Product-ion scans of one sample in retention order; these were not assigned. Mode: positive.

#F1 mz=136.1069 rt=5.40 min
m/z: 136.1061, 121.0792
rel_int: 100, 21

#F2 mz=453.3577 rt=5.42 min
m/z: 451.3546, 322.8670, 415.2852, 450.3827
rel_int: 100, 18, 11, 11

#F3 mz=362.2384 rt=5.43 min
m/z: 362.2404, 359.3121, 358.3039
rel_int: 100, 28, 13

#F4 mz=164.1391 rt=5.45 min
m/z: 164.1384, 149.1164, 135.0994, 134.0891, 148.1063
rel_int: 100, 21, 15, 6, 4

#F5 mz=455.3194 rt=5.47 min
m/z: 453.3698, 413.3382, 414.2789, 257.1245
rel_int: 100, 7, 7, 5

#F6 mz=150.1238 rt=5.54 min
m/z: 150.1223, 135.0986, 134.0903, 136.1012, 120.0721
rel_int: 100, 64, 12, 9, 2

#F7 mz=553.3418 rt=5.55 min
m/z: 497.2789, 498.2840, 441.2178, 442.2179, 499.2821, 551.3604, 311.3039, 550.6373, 515.2902
rel_int: 100, 42, 18, 7, 6, 3, 3, 2, 2

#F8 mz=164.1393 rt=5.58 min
m/z: 164.1381, 135.0973, 149.1163, 134.0931, 136.1012, 147.0847, 148.1070
rel_int: 100, 32, 32, 27, 6, 5, 4

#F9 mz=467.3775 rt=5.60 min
m/z: 467.3835, 465.3571, 425.3449, 464.3574, 299.1728, 427.3499, 329.1704, 423.3253
rel_int: 100, 36, 12, 8, 7, 5, 5, 4

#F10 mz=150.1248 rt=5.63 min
m/z: 150.1239, 135.0985, 134.0900, 136.1014, 120.0755
rel_int: 100, 59, 14, 6, 2

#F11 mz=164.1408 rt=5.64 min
m/z: 164.1392, 149.1145, 134.0920, 135.0976, 136.0986, 148.1065, 150.1151
rel_int: 100, 27, 26, 21, 7, 6, 5

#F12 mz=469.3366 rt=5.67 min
m/z: 467.3842, 466.4005, 453.3680, 439.3488, 467.0974, 465.3606, 452.4037, 427.3467, 429.3635
rel_int: 100, 8, 6, 5, 5, 5, 4, 4, 3

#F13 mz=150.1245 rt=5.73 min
m/z: 150.1234, 135.0980, 134.0900, 136.1018, 120.0721
rel_int: 100, 74, 12, 5, 3

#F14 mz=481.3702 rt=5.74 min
m/z: 263.1960, 313.1767, 264.2000, 479.3712, 314.1805, 315.1765, 312.1818, 478.7829, 478.3519
rel_int: 100, 51, 30, 28, 15, 9, 8, 8, 6

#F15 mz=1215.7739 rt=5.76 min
m/z: 553.3824, 313.1770, 554.3854, 314.1849, 555.3873, 556.3818, 685.4196, 1213.7224, 263.1952
rel_int: 100, 61, 26, 5, 5, 4, 2, 2, 2

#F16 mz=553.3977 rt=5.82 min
m/z: 313.1835, 553.3918, 314.1855, 315.1813, 263.1985, 312.1739
rel_int: 100, 27, 17, 6, 5, 2

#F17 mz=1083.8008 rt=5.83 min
m/z: 313.1783, 553.3851, 554.3880, 314.1875, 555.3882, 315.1761, 263.2007
rel_int: 100, 92, 29, 12, 9, 5, 5

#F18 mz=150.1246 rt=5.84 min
m/z: 150.1224, 135.0977, 136.1020, 134.0894, 120.0698
rel_int: 100, 91, 11, 11, 2

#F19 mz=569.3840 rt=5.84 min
m/z: 569.3866, 158.9632, 284.2676, 226.9491, 567.4207, 283.2623, 566.3964, 567.3017, 449.3607, 528.3658, 529.3455, 322.8798
rel_int: 100, 16, 9, 8, 7, 5, 5, 5, 4, 4, 4, 4

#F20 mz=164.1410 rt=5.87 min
m/z: 164.1403, 149.1158, 135.0998, 134.0919, 148.1054
rel_int: 100, 29, 20, 13, 4

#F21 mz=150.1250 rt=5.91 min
m/z: 150.1235, 135.0990, 134.0908, 136.1015, 120.0751
rel_int: 100, 67, 14, 6, 2

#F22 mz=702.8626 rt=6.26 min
m/z: 659.3890, 629.3607, 699.3889, 697.8503, 589.2922, 226.9540
rel_int: 100, 74, 72, 53, 44, 43

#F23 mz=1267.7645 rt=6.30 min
m/z: 1199.7686, 1200.7742, 1197.7631, 1198.7651, 1201.7826, 1195.7329, 1196.7438, 921.5936, 219.1721, 323.1643, 1202.7979, 897.5975
rel_int: 100, 66, 43, 35, 29, 24, 18, 8, 6, 6, 6, 5

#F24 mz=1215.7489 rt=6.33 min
m/z: 1215.7563, 1159.7029, 1213.7289, 1160.7025, 1161.7074, 1158.6917, 1103.6610, 226.9502, 323.6917, 1198.7789, 881.4806, 1157.6958
rel_int: 100, 53, 51, 35, 27, 11, 10, 10, 9, 6, 6, 5

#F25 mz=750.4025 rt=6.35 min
m/z: 709.3782, 711.3768, 710.3820, 693.3464, 712.3802, 694.3514, 695.3473, 164.1396, 653.3189, 387.2089, 631.4360, 696.3527, 637.2810, 655.3165, 487.1767, 654.3235
rel_int: 100, 53, 46, 21, 13, 12, 11, 10, 4, 4, 4, 4, 3, 3, 2, 2

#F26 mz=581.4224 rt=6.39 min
m/z: 313.1809, 341.2122, 581.4202, 314.1839, 342.2149, 315.1796, 263.1957, 343.2100, 474.3061, 291.2358, 292.2302, 362.1810, 312.1664, 565.4308
rel_int: 100, 69, 46, 15, 12, 8, 6, 4, 3, 3, 3, 3, 3, 2

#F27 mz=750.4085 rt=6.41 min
m/z: 709.3749, 711.3723, 710.3796, 693.3408, 712.3830, 695.3444, 164.1368, 694.3424, 696.3580, 387.2021, 653.3292, 331.1440, 655.3104, 747.4704, 487.1804, 713.3851, 441.2884, 631.4404, 471.1463, 632.4359
rel_int: 100, 66, 52, 33, 21, 18, 14, 12, 5, 5, 5, 5, 4, 4, 3, 3, 3, 2, 2, 2

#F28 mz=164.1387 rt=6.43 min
m/z: 164.1395, 135.0988, 134.0901, 149.1168, 150.1153
rel_int: 100, 17, 17, 14, 2

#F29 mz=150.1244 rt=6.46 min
m/z: 150.1235, 135.0979, 134.0903, 136.1011, 120.0703
rel_int: 100, 77, 11, 7, 2

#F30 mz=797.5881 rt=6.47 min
m/z: 797.5777, 794.5093, 794.0325, 569.4348
rel_int: 100, 3, 2, 2

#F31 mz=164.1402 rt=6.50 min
m/z: 164.1410, 149.1122, 134.0913, 135.0972, 148.1062, 132.0536, 150.1144
rel_int: 100, 34, 32, 25, 7, 6, 5

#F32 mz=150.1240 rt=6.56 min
m/z: 150.1226, 135.0975, 134.0897, 136.1007, 120.0710
rel_int: 100, 73, 12, 6, 3

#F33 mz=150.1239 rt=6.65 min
m/z: 150.1225, 135.0988, 134.0913, 136.1014, 122.0893, 120.0767
rel_int: 100, 80, 13, 5, 2, 2

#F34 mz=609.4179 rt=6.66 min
m/z: 609.4144, 479.2666, 606.4346, 441.2135, 566.3057, 442.2091, 200.9524, 420.8489, 607.4380
rel_int: 100, 4, 2, 2, 2, 2, 2, 2, 2

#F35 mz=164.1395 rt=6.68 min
m/z: 164.1391, 149.1153, 134.0895, 135.0982, 120.0746, 150.1190, 121.0787, 162.1234, 146.1030, 148.1001
rel_int: 100, 33, 26, 15, 10, 9, 6, 5, 4, 3

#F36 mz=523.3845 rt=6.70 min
m/z: 523.3776, 343.1653, 520.2735, 521.4193, 481.3263, 483.3700, 485.3860
rel_int: 100, 10, 10, 8, 8, 7, 5

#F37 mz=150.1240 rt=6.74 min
m/z: 150.1224, 135.0990, 134.0906, 136.1030, 120.0747, 121.0821
rel_int: 100, 66, 13, 6, 3, 3

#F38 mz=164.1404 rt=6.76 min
m/z: 164.1410, 134.0940, 149.1165, 135.1018, 150.1158
rel_int: 100, 31, 27, 17, 5

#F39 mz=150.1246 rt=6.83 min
m/z: 150.1244, 135.0992, 134.0913, 136.1020, 120.0759, 121.0832
rel_int: 100, 72, 16, 6, 2, 2

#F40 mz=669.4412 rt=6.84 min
m/z: 669.4389, 311.2819, 537.3373
rel_int: 100, 1, 1

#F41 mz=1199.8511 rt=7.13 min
m/z: 537.3966, 685.4373, 538.3978, 686.4388, 539.3941, 687.4399
rel_int: 100, 36, 25, 15, 8, 3

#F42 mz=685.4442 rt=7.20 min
m/z: 685.4370
rel_int: 100

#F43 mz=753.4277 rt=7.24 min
m/z: 685.4351, 686.4371, 687.4415
rel_int: 100, 51, 11

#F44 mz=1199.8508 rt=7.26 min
m/z: 537.3930, 685.4350, 538.3948, 686.4367, 539.3979, 687.4387
rel_int: 100, 60, 37, 24, 9, 6

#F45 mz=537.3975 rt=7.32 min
m/z: 537.3941, 369.2046, 443.9445, 495.3666, 535.4314, 288.8960, 498.3907, 371.2067
rel_int: 100, 3, 1, 1, 1, 1, 1, 1

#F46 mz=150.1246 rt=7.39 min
m/z: 150.1228, 135.0984, 134.0901, 136.1018, 120.0719
rel_int: 100, 67, 13, 7, 2

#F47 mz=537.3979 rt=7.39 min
m/z: 537.3947, 535.4086, 369.2209, 497.3792, 522.3003, 318.8098, 129.9852, 495.3694, 534.3592
rel_int: 100, 4, 2, 2, 1, 1, 1, 1, 1

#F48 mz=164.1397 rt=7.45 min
m/z: 164.1393, 135.0971, 149.1167, 134.0920, 136.0990, 150.1194, 162.1113
rel_int: 100, 20, 17, 14, 6, 5, 2

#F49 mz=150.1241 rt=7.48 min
m/z: 150.1236, 135.0987, 134.0908, 136.1023, 120.0758
rel_int: 100, 70, 12, 6, 2

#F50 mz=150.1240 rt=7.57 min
m/z: 150.1227, 135.0987, 134.0912, 136.1019, 120.0726
rel_int: 100, 71, 16, 9, 2

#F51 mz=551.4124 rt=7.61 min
m/z: 551.4067, 383.2117, 509.4040, 532.6490, 143.9916
rel_int: 100, 11, 9, 8, 5

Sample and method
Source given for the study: Multiple
Instrument: micrOTOF-Q II
Preparation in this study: Ethyl acetate extracts of isolate cultures; LC-MS on micrOTOF-Q II.
Study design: Soil bacterial isolates were grown in media with high or low phosphate, with or without Arabidopsis root exudate, to see how phosphate and exudate change their metabolites. Each isolate from box one of the library was extracted with ethyl acetate.
Strain: isolate 201
Extract: ethyl acetate
Accession: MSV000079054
